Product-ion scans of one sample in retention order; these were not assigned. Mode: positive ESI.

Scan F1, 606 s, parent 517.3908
# Product m/z;Rel. Int.
122.1049;1
125.1566;1
147.0824;1
163.1115;2
181.0444;1
192.0472;1
197.1613;1
225.1624;1
226.9505;2
229.1520;1
237.0952;1
243.1430;1
255.1714;1
275.1548;1
332.7313;1
411.2571;1
416.7159;1
431.1606;1
443.2623;1
447.3994;1
478.2974;1
482.3497;1
484.4545;1
491.0743;1
496.3756;1
498.1342;1
498.9564;1
499.3770;3
500.3797;1
503.2379;1
509.8720;1
514.3519;2
514.4618;1
515.3590;3
515.4589;1
517.3885;100

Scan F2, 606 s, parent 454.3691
# Product m/z;Rel. Int.
131.0901;5
146.0559;5
159.9672;5
175.1534;4
184.1858;4
184.2047;4
187.0338;6
195.0960;5
198.1883;4
199.1534;4
217.1915;4
224.1541;4
235.2051;4
283.1252;5
289.0432;4
316.3787;4
319.2979;6
320.8597;5
336.3253;7
341.2367;4
367.3206;4
383.2941;4
396.1774;4
411.2773;4
413.3428;8
414.3328;4
421.1807;4
424.8525;4
434.3624;4
436.3752;4
437.3112;6
442.2949;4
452.2241;4
452.3059;5
452.4840;38
454.3655;100

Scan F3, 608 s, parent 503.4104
# Product m/z;Rel. Int.
113.0636;9
158.9642;7
174.0880;8
184.8859;7
185.0456;11
187.0790;8
205.0638;7
205.0938;9
209.0100;6
215.1342;9
220.0901;7
221.1011;7
234.1163;8
247.1251;7
286.1806;7
303.1901;7
320.8655;7
324.1680;8
355.2527;7
367.3287;7
377.2971;7
401.3117;7
404.3076;7
421.3340;20
422.3333;8
429.3230;7
457.2657;8
458.1642;7
465.3271;15
466.8101;7
467.7738;7
473.2783;7
501.2957;7
501.3542;19
501.5258;7
503.4050;100

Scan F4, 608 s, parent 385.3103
# Product m/z;Rel. Int.
103.0526;6
105.0687;6
106.0728;6
145.1048;6
149.1411;7
157.0999;7
159.1165;8
161.1372;9
167.0982;6
168.9506;6
169.1032;7
170.0985;6
171.1150;6
173.1307;7
195.1207;7
197.1332;11
198.1320;6
199.1490;7
201.1636;6
221.2165;6
285.2600;6
301.2145;7
323.2675;6
326.2856;6
338.3117;6
340.2700;7
349.3354;7
365.3206;12
366.3236;9
366.3661;6
367.2019;7
368.2515;6
371.1676;7
383.2752;13
383.3385;14
385.3068;100

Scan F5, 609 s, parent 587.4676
# Product m/z;Rel. Int.
143.0906;3
165.1332;4
173.1333;3
183.0932;3
226.9485;3
242.1350;4
253.1339;3
261.1316;3
265.1446;3
275.1213;4
275.2732;3
298.9561;3
329.1787;4
432.3633;3
455.3268;4
459.3533;3
471.4137;4
474.2918;3
487.3624;3
488.3867;4
503.3397;3
505.3198;3
505.3878;5
506.3807;3
523.2104;6
544.3756;3
544.5521;4
548.4791;3
549.3790;3
554.3729;4
554.8881;3
555.3242;3
584.4402;4
585.3195;3
585.3965;3
587.4616;100

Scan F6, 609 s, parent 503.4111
# Product m/z;Rel. Int.
130.0687;5
139.1470;3
184.8876;6
205.0798;8
214.9151;4
235.9042;4
249.1394;4
283.2070;4
284.9159;4
289.2864;3
307.2966;4
344.2021;3
362.1468;4
362.2301;3
367.1483;4
367.3123;3
407.3506;4
421.3293;5
429.3862;4
442.3485;6
452.2784;3
458.3556;3
460.3819;6
463.3118;3
464.3748;5
466.8313;4
483.3285;3
483.3853;3
486.4445;3
490.3151;3
500.3614;4
501.3555;10
501.4020;6
501.4705;4
501.5263;3
503.4054;100

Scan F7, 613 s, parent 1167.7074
# Product m/z;Rel. Int.
209.0791;2
229.1276;3
289.1478;2
293.1313;3
322.1143;2
326.1455;2
333.3593;3
401.3157;2
408.2914;2
517.3841;3
527.2338;2
589.4574;2
599.3611;2
604.4149;2
633.3058;5
634.3067;2
651.3146;12
652.3295;5
669.4669;2
673.2983;100
674.3008;34
674.9367;2
675.3066;11
677.8354;2
741.2864;2
814.4818;3
916.0806;2
945.3585;2
1025.2211;2
1167.7078;4

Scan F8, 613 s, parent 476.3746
# Product m/z;Rel. Int.
133.1007;8
149.0609;10
166.0845;21
167.0879;6
169.0101;7
208.0964;7
256.3002;7
258.9621;7
272.2667;6
313.2742;9
367.3240;9
431.4247;7
437.3380;19
439.3166;5
443.3456;5
455.3696;6
457.3337;5
461.3136;7
473.1020;9
473.1398;11
473.2957;7
473.3884;6
473.5035;6
474.3573;11
474.4589;10
476.3712;100

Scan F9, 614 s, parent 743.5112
# Product m/z;Rel. Int.
185.8940;3
243.2204;3
264.1217;3
271.1874;3
287.1323;3
293.0905;3
293.8883;3
295.1350;3
297.0769;2
335.1845;3
376.2437;3
386.2374;3
391.3430;3
399.1339;3
413.2328;3
415.2095;2
469.1654;3
492.2742;2
505.3963;3
517.3857;3
533.3183;3
563.8747;2
599.2712;4
631.3762;3
647.3951;3
655.4109;3
672.4609;3
673.3030;7
674.2920;5
695.3152;3
709.5795;3
724.4745;3
739.4390;3
740.4963;3
741.4892;4
743.5043;100

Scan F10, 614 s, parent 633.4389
# Product m/z;Rel. Int.
145.0976;13
158.9592;14
185.1296;9
195.0652;9
198.1377;8
227.1376;7
267.1254;9
288.1808;7
299.1663;9
320.8476;8
321.1659;12
322.1677;8
326.1671;7
334.2793;8
345.2371;8
357.2099;7
360.8907;8
377.1972;7
380.1945;8
401.2002;7
430.9139;11
487.2090;8
499.2183;9
521.2687;9
559.2725;18
563.2841;8
588.2675;8
615.5141;8
619.2908;20
620.3379;9
620.5312;9
629.4526;8
630.4616;8
631.4013;20
631.4515;24
633.4322;100

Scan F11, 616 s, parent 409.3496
# Product m/z;Rel. Int.
109.1056;18
123.1165;14
139.1485;21
140.1519;17
145.1002;16
161.1425;14
169.0995;27
171.0190;16
179.0816;14
183.1177;17
187.1474;14
195.1181;19
195.1424;17
197.1259;14
199.1446;14
201.1243;32
212.1482;15
221.1310;15
223.1494;19
226.1731;14
235.1655;19
237.1628;19
238.1753;14
251.1816;32
252.9224;14
253.1918;26
271.2031;24
293.2272;15
301.1508;41
307.2381;17
311.2358;21
364.3580;21
391.3357;31
392.3330;14
393.3344;15
409.3463;100

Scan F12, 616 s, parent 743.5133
# Product m/z;Rel. Int.
120.0900;4
145.1026;5
146.1209;4
150.0908;5
158.9670;4
188.1343;6
202.0541;4
208.0562;5
217.0978;5
226.9550;7
257.1401;4
273.0461;5
279.1708;5
291.1010;4
296.0217;5
313.1867;5
341.2883;5
346.1442;5
349.2785;5
403.2845;5
405.2013;4
407.2270;5
417.2607;4
433.2493;5
469.3644;5
495.0476;5
609.2452;5
611.4163;5
647.4568;5
699.5062;7
739.4868;5
740.4648;5
741.4017;6
741.4941;5
741.5491;8
743.5081;100

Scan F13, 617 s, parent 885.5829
# Product m/z;Rel. Int.
301.1406;3
413.2663;32
414.2692;10
415.2755;2
494.5652;22
495.2983;100
495.3766;2
495.5678;10
496.3023;23
496.5687;3
497.3040;5
885.5719;7

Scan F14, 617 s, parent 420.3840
# Product m/z;Rel. Int.
111.1146;3
137.1308;3
147.1113;3
149.0294;3
162.0482;3
208.9671;3
211.1536;3
224.8041;3
229.1640;3
241.1948;3
279.9660;4
315.1514;3
319.2206;3
361.3335;3
382.3127;5
382.9668;3
383.3291;3
385.3346;3
385.4479;3
392.3243;3
393.2078;3
401.3201;3
405.3517;4
418.3299;13
420.3820;100

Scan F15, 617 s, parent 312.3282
# Product m/z;Rel. Int.
115.0746;6
130.1212;6
139.1097;6
140.9893;6
159.1602;6
160.1686;6
186.1819;6
214.2187;6
223.0975;7
230.2288;7
237.0737;7
256.2694;6
281.1127;6
310.3136;6
312.3259;100

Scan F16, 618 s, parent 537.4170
# Product m/z;Rel. Int.
114.9529;2
147.0799;2
163.1039;2
172.0929;2
218.1576;1
225.1146;2
230.1171;1
237.0829;1
268.2458;2
270.1201;2
281.1661;1
291.0872;2
312.8238;1
317.9099;2
341.2697;1
349.0941;1
394.2939;1
401.2324;1
408.3239;1
451.3061;2
453.0710;2
471.3352;2
473.8852;2
489.7079;2
493.3343;2
495.2993;38
495.4476;1
496.3016;9
497.2987;4
515.8441;2
520.5787;2
523.3023;2
523.3615;2
534.4612;1
535.3951;2
537.4121;100

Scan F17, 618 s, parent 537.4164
# Product m/z;Rel. Int.
119.0865;1
142.1235;1
202.1416;1
210.0386;1
253.9582;1
279.2370;1
281.1712;1
285.1850;1
318.7808;1
374.0338;1
381.3014;1
439.3611;1
495.2985;6
496.3022;3
502.8091;1
534.4117;1
535.3989;4
537.4128;100

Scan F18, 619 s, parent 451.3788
# Product m/z;Rel. Int.
111.0789;4
130.1574;4
143.0694;5
147.1185;4
149.1290;4
199.1476;4
210.2204;3
228.2352;3
256.2756;4
264.0959;4
271.2063;7
285.3128;5
289.2089;4
298.3167;3
305.1619;3
338.3381;3
345.1965;4
350.2886;5
369.3410;4
381.3271;3
407.7609;3
413.2605;15
413.3417;15
414.2627;5
414.3373;6
436.3708;5
448.3347;3
449.3494;7
451.3735;100

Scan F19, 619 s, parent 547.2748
# Product m/z;Rel. Int.
156.0444;12
173.0916;9
195.1125;11
209.1224;11
216.9334;10
273.1905;12
276.1591;12
308.2886;11
367.2289;10
414.2045;10
431.3712;11
434.2380;22
435.2536;18
436.2565;17
447.2184;13
448.2594;14
451.4031;11
461.2278;15
472.1881;10
473.2442;10
474.2151;11
476.2199;17
487.2493;10
489.2248;18
493.3418;11
494.3521;9
504.2560;13
516.2595;15
517.2527;18
519.2917;9
520.2528;14
521.2877;47
522.2933;16
531.2450;9
545.3952;28
547.2717;100

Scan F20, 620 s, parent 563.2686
# Product m/z;Rel. Int.
143.0980;9
158.9635;7
162.0558;5
203.1815;6
235.1745;5
249.2669;7
259.2410;6
287.2323;5
394.3373;6
407.8816;6
430.9143;9
437.4276;6
448.2441;5
457.4279;7
462.2678;5
473.2008;10
475.2138;11
479.2408;10
481.2604;7
488.2195;8
489.2350;7
490.2309;7
492.2209;8
492.2565;12
493.2418;6
503.2429;12
504.2491;49
505.2546;21
506.2618;9
507.2669;6
519.3533;6
532.2408;19
535.2776;14
561.3483;6
561.3988;17
563.2663;100

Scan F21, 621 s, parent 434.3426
# Product m/z;Rel. Int.
100.0783;3
157.0007;2
226.9610;3
292.2295;3
338.3349;2
367.3399;2
371.7974;3
384.3979;2
393.3068;3
394.2626;3
400.8461;2
413.0514;3
413.7960;3
414.3589;2
415.2872;2
431.1981;2
431.3512;16
432.2319;4
432.3513;11
434.3412;100

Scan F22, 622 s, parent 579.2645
# Product m/z;Rel. Int.
226.9505;4
377.2282;4
420.2279;6
421.2383;7
422.2409;4
425.1154;4
442.3077;5
449.2771;5
452.2190;6
463.2213;4
473.2025;5
475.2643;5
477.2287;4
477.2730;4
478.2440;6
480.5464;5
488.2200;6
492.5400;5
503.2411;31
503.2925;6
504.2459;23
505.2424;7
507.2780;6
533.2507;5
534.2776;4
535.2697;21
536.2689;9
539.3825;4
551.2662;10
551.5050;4
552.2651;4
576.3452;5
576.4351;6
576.8709;5
577.4066;13
579.2598;100

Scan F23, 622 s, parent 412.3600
# Product m/z;Rel. Int.
95.0880;8
97.1041;6
102.0491;6
104.1285;8
105.0673;18
109.1029;11
123.0856;7
124.0791;6
125.1299;15
139.0323;6
150.1371;7
153.1813;7
157.0955;7
159.1209;7
165.1694;7
191.1465;6
204.1417;7
211.1509;8
225.0879;6
230.1716;6
271.2015;10
295.2518;7
301.1360;16
308.2967;20
309.3033;7
320.2930;12
345.3634;6
365.2297;9
371.3562;6
374.3939;6
375.3287;10
384.3679;7
391.3499;11
410.4726;25
410.8215;6
412.3564;100

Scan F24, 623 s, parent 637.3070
# Product m/z;Rel. Int.
158.9632;2
226.9504;3
379.2808;2
435.2209;3
436.2232;2
450.2413;2
452.2269;2
463.2111;3
464.2182;4
477.2275;9
478.2320;6
479.2339;2
503.2303;2
521.2905;2
549.2488;5
549.2753;2
550.2641;3
551.2641;3
559.2773;3
560.2782;2
561.2861;4
562.2957;3
563.2622;4
564.2707;12
565.2741;8
577.2792;2
578.2892;46
579.2899;17
580.2938;4
593.3117;4
605.2528;2
609.2744;2
619.2864;5
620.2976;2
635.4697;2
637.3025;100

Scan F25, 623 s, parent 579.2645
# Product m/z;Rel. Int.
105.0709;10
138.0531;8
221.1547;7
224.0916;7
226.9520;8
243.1711;8
244.1062;7
302.2487;9
315.1269;7
350.1921;7
365.3057;7
371.3369;10
417.1997;7
420.3235;7
421.2407;15
441.3370;8
448.3178;7
449.2348;12
452.2116;8
453.2340;8
477.1906;8
477.2318;7
492.2429;7
502.1984;8
503.2378;34
503.4123;8
504.2422;30
534.7791;8
535.2703;23
551.2289;7
551.2651;14
576.8517;9
576.8900;13
577.2756;10
577.4009;22
579.2593;100

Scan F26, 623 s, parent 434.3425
# Product m/z;Rel. Int.
67.0427;6
88.1217;5
144.1046;6
149.0247;7
184.8970;6
189.0089;7
227.9756;6
320.8610;4
341.2846;6
353.3277;7
360.3236;4
367.3163;4
392.3048;6
394.3771;8
395.3659;5
399.2815;5
401.3164;6
416.3246;4
431.3472;5
431.3867;12
432.3492;9
432.4033;4
434.3398;100

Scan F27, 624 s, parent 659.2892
# Product m/z;Rel. Int.
106.9190;4
145.0664;3
145.1095;3
173.1308;3
184.8885;4
242.0886;3
270.2081;3
277.0957;4
284.2948;3
309.1591;3
320.8652;4
340.3103;3
345.2610;3
359.2061;3
362.9313;3
377.2351;3
455.2165;3
456.8311;4
500.2220;4
524.8174;3
537.2236;14
538.2314;7
569.2323;4
583.2688;6
589.4910;3
592.2695;3
615.2991;6
618.9849;3
629.3672;3
642.2694;4
655.4573;4
656.3774;3
656.4569;9
657.4659;11
657.5101;12
659.2848;100

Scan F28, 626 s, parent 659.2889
# Product m/z;Rel. Int.
155.0860;4
177.0918;4
177.1241;5
207.1002;8
221.1068;6
252.8754;4
289.8893;5
315.2993;4
315.7164;5
341.3058;4
357.2509;4
359.2185;6
375.2159;4
401.2117;4
404.2313;4
405.2403;7
470.2605;5
491.2586;5
514.3705;5
523.7431;4
524.8206;6
537.2282;7
561.2751;6
569.2437;4
583.2675;6
591.4169;5
626.5313;5
633.4179;5
655.4823;6
656.3728;4
656.4558;5
656.5253;4
657.4291;8
657.4915;13
657.5867;4
659.2805;100

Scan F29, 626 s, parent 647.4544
# Product m/z;Rel. Int.
113.0974;5
143.0858;3
197.1470;3
241.1789;2
277.1387;2
277.1862;2
278.2962;3
312.3287;3
313.2733;12
313.3163;2
317.1645;2
334.3481;2
335.1824;33
336.1861;11
337.1817;2
338.2036;2
391.2115;10
401.3034;2
407.2179;3
439.8696;2
459.2193;4
485.2326;3
500.7709;3
531.2325;3
533.3566;3
559.2704;14
560.2740;6
579.2900;2
587.2686;3
632.4565;2
644.2932;4
644.4384;3
645.3152;5
645.4272;8
645.4859;23
647.4487;100

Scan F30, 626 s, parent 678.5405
# Product m/z;Rel. Int.
135.1196;13
138.0948;13
184.8913;14
222.1586;16
235.1308;18
237.0702;18
249.1031;17
256.0905;18
263.1622;24
335.2586;12
338.3394;70
345.2034;14
347.2583;15
371.2900;12
407.2709;13
408.2785;13
421.2948;15
449.3272;22
489.2359;12
502.2552;12
522.1592;14
535.4254;13
547.3961;27
565.2766;15
565.3260;12
575.4218;43
576.4307;19
579.2786;13
580.2670;16
594.3160;45
595.3249;15
675.4529;16
675.5071;22
676.2985;12
676.4556;23
678.5328;100

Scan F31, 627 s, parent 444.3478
# Product m/z;Rel. Int.
105.0698;41
111.1157;39
119.0863;38
123.1162;42
132.0968;47
139.1493;35
155.0810;35
159.1172;41
161.0916;42
176.1125;35
179.1157;41
191.1817;38
199.1481;41
201.1832;35
209.1250;41
213.1273;44
215.1194;35
215.1409;45
221.1186;35
226.9514;35
273.1506;47
273.1736;39
289.2254;39
303.2661;36
334.3117;38
367.3328;67
369.3176;42
397.3439;36
402.3345;48
409.3439;86
411.3773;46
427.3578;90
428.3540;100
439.1978;41
442.3383;54
444.3412;42

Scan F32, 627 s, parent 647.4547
# Product m/z;Rel. Int.
312.3245;1
313.2738;1
335.1834;11
336.1866;2
391.2094;2
559.2635;1
644.2919;1
644.4978;1
645.4886;2
647.4506;100

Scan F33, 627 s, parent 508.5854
# Product m/z;Rel. Int.
157.1676;3
175.0874;3
195.0235;3
196.1046;3
199.0998;3
209.0993;3
221.0892;4
231.0505;3
232.0532;6
252.2040;4
253.1569;4
257.3025;3
270.3132;4
282.3218;3
287.2726;4
347.3297;3
403.3838;3
411.2083;4
413.2679;3
430.2267;3
434.4271;4
452.4819;3
466.3201;3
467.3468;43
468.3512;25
468.5505;3
469.3543;6
485.3557;7
491.4075;4
492.4096;3
493.3391;3
505.4004;4
506.3811;4
506.4124;3
506.4886;3
508.5822;100

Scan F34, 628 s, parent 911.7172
# Product m/z;Rel. Int.
87.8938;4
95.0866;6
192.1050;4
197.1276;4
226.9449;5
248.1274;4
304.1926;4
341.1738;4
371.1638;5
375.2125;5
391.1147;4
447.3400;5
466.5363;11
467.2533;4
467.3485;100
467.5320;10
468.3487;35
469.3549;15
474.4482;4
485.3583;10
486.3600;6
500.2772;5
510.1143;4
522.5966;8
553.8155;4
579.2914;7
591.3049;4
658.4338;4
679.4169;4
769.4831;4
908.4163;5
908.5941;4
908.6423;5
909.6485;7
909.7582;4
911.7047;17

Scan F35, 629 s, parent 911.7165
# Product m/z;Rel. Int.
177.0919;7
180.0760;7
181.0469;7
219.0372;9
226.9529;11
273.0916;7
277.1719;9
286.1570;8
313.2719;7
327.1885;7
393.3968;7
409.3536;7
437.3992;7
465.3307;9
466.5300;15
467.2986;7
467.3490;100
467.5396;8
468.3517;50
468.4196;7
469.3559;12
485.3528;16
485.4180;7
511.3734;7
522.5847;16
537.1695;7
566.2589;7
572.3326;7
590.4412;8
608.4631;7
630.2014;7
669.4461;7
809.5544;9
862.4446;7
868.4695;8
907.5854;9

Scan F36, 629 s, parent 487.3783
# Product m/z;Rel. Int.
107.0878;10
140.0689;8
171.1228;15
188.1203;15
189.0824;8
219.0601;14
221.1572;9
221.2312;9
226.9485;8
231.1312;13
234.2198;8
285.2789;10
325.2940;8
397.3384;9
401.3255;9
403.3356;12
409.3400;8
413.2770;10
413.3620;10
424.4172;9
439.3315;9
443.3320;8
449.3484;5
453.2907;10
454.3888;9
461.8479;8
464.3364;8
467.3423;8
473.3905;7
485.2865;13
485.3549;27
485.4794;11
487.3744;100

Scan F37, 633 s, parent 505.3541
# Product m/z;Rel. Int.
185.0944;2
200.1037;2
205.0836;6
238.9281;2
249.1490;4
253.8757;3
256.3043;2
260.0940;2
268.2945;3
269.9499;2
275.2470;3
279.1272;2
280.1989;2
285.8374;2
297.2039;2
303.2041;2
320.8729;2
321.8583;2
344.1950;3
345.2371;2
360.3298;2
376.0650;2
391.2393;5
463.3784;5
464.3463;2
465.3298;3
467.3513;4
468.3531;4
471.3417;5
472.3313;2
485.3601;2
490.4213;2
502.3897;8
503.3738;14
503.8176;2
505.3497;100

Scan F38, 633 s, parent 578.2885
# Product m/z;Rel. Int.
158.9668;18
192.1022;19
216.0986;18
249.1128;19
308.8876;24
355.2941;18
387.2041;23
420.2356;29
421.2417;42
433.2125;17
434.2399;20
439.1524;18
447.3358;23
448.3467;19
450.3839;23
462.2033;22
463.3507;21
474.1882;19
475.2106;19
475.2486;27
476.2184;33
482.5591;19
487.3013;21
488.2161;18
503.2412;100
504.2469;23
507.2754;26
542.3162;18
549.2796;66
550.2836;33
551.2817;17
575.4233;28
575.8188;21
576.4333;31
576.5715;19
578.2829;92

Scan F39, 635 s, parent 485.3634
# Product m/z;Rel. Int.
161.0563;2
181.1165;2
184.8864;2
191.1819;2
219.0607;3
257.3024;1
285.2756;2
288.9312;2
321.3467;2
350.3070;2
354.2855;2
368.9660;2
398.2594;2
435.2238;2
445.3047;1
445.3846;2
448.3381;2
457.9767;2
482.3284;1
482.3884;1
482.5346;2
482.7935;2
483.3378;3
483.4906;2
483.5339;3
483.7839;2
485.3596;100

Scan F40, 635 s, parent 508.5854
# Product m/z;Rel. Int.
135.0966;3
139.0755;4
139.0954;3
159.8437;3
168.0721;3
169.0515;3
172.8586;3
177.0919;3
205.0821;3
226.9534;5
235.2200;4
254.1642;3
256.0875;4
256.2620;4
256.2992;8
259.7762;4
271.3184;3
280.2021;3
306.8852;3
306.9375;5
338.8360;4
361.3331;4
390.2255;4
396.3472;3
439.3566;3
462.1261;5
463.3718;15
464.3823;8
465.3272;4
466.3801;3
467.3485;8
473.3432;3
485.3547;3
505.3566;6
506.3462;8
508.5811;100

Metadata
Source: Cyanobacteria
Mass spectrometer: maXis
Preparation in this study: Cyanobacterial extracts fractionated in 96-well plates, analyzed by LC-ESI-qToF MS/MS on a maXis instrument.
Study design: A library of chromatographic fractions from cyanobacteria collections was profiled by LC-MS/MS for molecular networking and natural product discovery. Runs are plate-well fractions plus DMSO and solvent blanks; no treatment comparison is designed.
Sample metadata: method: LC-ESI-qToF MS/MS, maXis
Title: Cyanobacteria
